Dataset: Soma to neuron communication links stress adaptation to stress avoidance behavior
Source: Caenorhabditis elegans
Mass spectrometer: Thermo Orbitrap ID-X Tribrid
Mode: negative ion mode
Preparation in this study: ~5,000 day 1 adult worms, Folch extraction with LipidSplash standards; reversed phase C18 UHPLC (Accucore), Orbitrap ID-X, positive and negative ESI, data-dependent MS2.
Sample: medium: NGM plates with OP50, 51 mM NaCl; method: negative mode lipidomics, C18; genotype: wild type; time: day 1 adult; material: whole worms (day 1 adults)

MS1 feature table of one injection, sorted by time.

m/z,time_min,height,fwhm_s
981.738,18.80,5.6e4,11
933.764,18.80,5.4e4,6
575.307,18.80,4.9e4,43
1028.767,18.83,4.2e5,6
1002.751,18.83,2.3e5,11
721.598,18.83,1.8e5,11
840.648,18.83,1.5e5,8
722.630,18.83,7.3e4,12
1007.786,18.83,6.7e4,12
946.755,18.85,3.5e5,6
695.583,18.85,2.8e5,8
648.593,18.85,2.5e5,6
295.228,18.85,5.5e4,123
968.765,18.88,1.3e5,8
1014.789,18.88,9.5e4,5
878.663,18.88,8.6e4,6
383.207,18.88,4.7e4,78
945.739,18.91,1.4e5,18
1006.782,18.91,7.8e4,30
1031.783,18.93,6.5e4,9
339.144,18.93,5.9e4,99
397.186,18.93,5.1e4,120
921.739,18.96,5.7e4,27
820.664,18.98,2.6e5,5
313.078,18.98,2.3e5,6
828.648,19.01,2.6e5,9
711.625,19.01,2.3e5,6
953.744,19.01,5.2e4,12
515.249,19.01,4.8e4,14
665.572,19.03,3.6e5,6
711.669,19.03,3.0e5,5
285.171,19.03,1.2e5,116
623.573,19.03,5.8e4,95
630.582,19.06,2.1e5,8
796.612,19.06,1.6e5,6
1004.766,19.06,1.1e5,11
978.752,19.06,6.4e4,9
256.200,19.06,5.4e4,139
655.588,19.08,3.8e5,5
672.606,19.08,2.3e5,6
758.665,19.08,2.0e5,6
709.598,19.08,1.8e5,9
666.640,19.08,1.3e5,6
1030.783,19.08,1.3e5,6
967.756,19.08,9.1e4,12
766.486,19.08,9.0e4,11
933.739,19.08,8.8e4,26
966.750,19.08,8.6e4,9
317.976,19.08,6.9e4,172
289.093,19.08,5.1e4,82
922.399,19.11,3.7e5,6
884.454,19.11,3.3e5,6
811.703,19.11,3.1e5,6
994.782,19.11,1.7e5,12
1495.964,19.11,1.3e5,14
335.171,19.11,6.0e4,110
959.754,19.13,2.4e5,11
754.655,19.13,1.6e5,6
962.910,19.13,1.4e5,6
357.228,19.13,7.2e4,133
450.198,19.13,5.5e4,29
273.171,19.13,5.1e4,140
316.148,19.13,4.7e4,125
792.632,19.16,3.1e5,5
684.606,19.16,1.5e5,6
905.743,19.16,1.1e5,8
648.627,19.16,1.1e5,9
934.741,19.16,6.2e4,29
297.207,19.16,6.2e4,79
369.264,19.16,5.9e4,128
747.478,19.16,5.4e4,9
339.181,19.16,5.3e4,84
399.166,19.16,5.0e4,117
397.332,19.16,4.7e4,99
760.486,19.18,3.7e5,11
746.643,19.18,2.4e5,8
852.690,19.18,2.1e5,6
870.648,19.18,1.8e5,9
964.773,19.18,8.1e4,6
971.753,19.18,5.4e4,40
355.212,19.18,5.4e4,121
549.291,19.18,5.0e4,56
434.211,19.18,5.0e4,55
854.663,19.21,4.6e5,6
990.788,19.21,1.2e5,6
269.176,19.21,9.3e4,148
327.217,19.21,6.9e4,173
992.766,19.24,8.0e4,18
735.614,19.26,1.5e5,6
816.648,19.26,6.1e4,6
679.587,19.29,2.6e5,6
313.078,19.29,1.8e5,6
947.754,19.29,1.7e5,24
1008.796,19.29,1.5e5,15
954.751,19.29,1.2e5,9
1042.782,19.29,8.1e4,11
941.743,19.29,6.5e4,27
982.780,19.31,1.7e5,9
966.788,19.34,1.1e5,9
952.773,19.34,6.0e4,18
985.770,19.34,4.7e4,12
728.632,19.36,4.1e5,5
834.679,19.36,2.7e5,5
961.770,19.36,1.5e5,29
992.803,19.36,9.8e4,8
443.228,19.36,7.4e4,110
415.160,19.36,5.4e4,15
1006.783,19.39,3.8e5,6
389.291,19.39,9.7e4,132
289.031,19.39,5.9e4,47
441.213,19.39,4.9e4,78
931.759,19.41,2.4e5,9
980.766,19.41,2.3e5,14
969.773,19.41,1.5e5,11
868.679,19.41,1.3e5,6
255.160,19.44,7.3e4,142
748.486,19.44,6.1e4,11
767.995,19.44,4.9e4,9
457.207,19.44,4.9e4,76
463.345,19.44,4.8e4,6
713.641,19.46,1.2e5,6
283.255,19.46,7.2e4,58
644.598,19.46,7.1e4,18
257.176,19.46,6.7e4,132
942.748,19.46,6.2e4,21
978.788,19.49,1.9e5,8
680.655,19.49,1.7e5,6
346.259,19.49,1.4e5,89
1497.979,19.49,1.2e5,12
1018.782,19.49,1.1e5,11
311.259,19.49,6.5e4,120
701.593,19.49,5.1e4,23
325.311,19.49,5.1e4,129
997.799,19.49,5.0e4,20
935.754,19.49,4.6e4,37
842.663,19.51,3.5e5,8
973.770,19.51,1.7e5,14
311.223,19.51,8.3e4,141
748.987,19.51,6.0e4,9
353.269,19.51,5.0e4,78
383.243,19.51,4.9e4,125
760.658,19.54,2.8e5,5
725.641,19.54,2.5e5,6
313.078,19.54,2.3e5,11
297.047,19.54,8.4e4,6
949.770,19.54,7.8e4,17
419.265,19.54,5.8e4,113
418.216,19.54,5.0e4,91
953.743,19.54,4.9e4,8
531.317,19.54,4.6e4,55
761.493,19.57,1.5e5,12
413.290,19.57,4.6e4,82
945.774,19.59,2.3e5,12
980.803,19.59,1.4e5,9
919.759,19.59,8.9e4,12
992.803,19.62,3.4e5,6
723.614,19.62,2.5e5,6
957.774,19.62,1.2e5,12
929.743,19.62,7.9e4,14
956.763,19.62,6.8e4,52
774.501,19.64,1.9e5,11
987.785,19.67,1.5e5,15
1022.812,19.67,1.1e5,9
403.160,19.67,4.7e4,69
968.766,19.69,2.1e5,8
1032.798,19.69,9.3e4,12
967.759,19.69,8.1e4,8
468.281,19.69,6.0e4,93
798.718,19.72,3.5e5,5
493.498,19.72,2.0e5,8
361.223,19.72,8.0e4,125
968.803,19.74,2.8e5,8
313.078,19.74,2.0e5,8
1044.798,19.74,1.5e5,8
934.778,19.74,1.1e5,18
274.138,19.74,6.3e4,137
917.744,19.74,5.6e4,55
963.784,19.74,5.3e4,26
737.629,19.77,2.1e5,8
994.818,19.77,1.7e5,12
943.759,19.77,1.4e5,8
391.288,19.77,7.1e4,86
299.201,19.77,6.6e4,101
355.139,19.77,6.6e4,99
309.170,19.77,5.9e4,143
912.485,19.79,4.3e5,6
766.692,19.79,3.7e5,8
950.430,19.79,3.1e5,6
1020.798,19.79,1.7e5,14
466.310,19.79,1.1e5,124
341.965,19.79,9.5e4,73
467.302,19.79,6.4e4,110
975.786,19.82,1.3e5,20
369.301,19.82,8.1e4,91
283.254,19.82,4.8e4,66
920.763,19.82,4.6e4,6
870.694,19.85,1.4e5,11
981.807,19.85,8.1e4,12
981.774,19.85,6.8e4,6
989.800,19.87,1.2e5,12
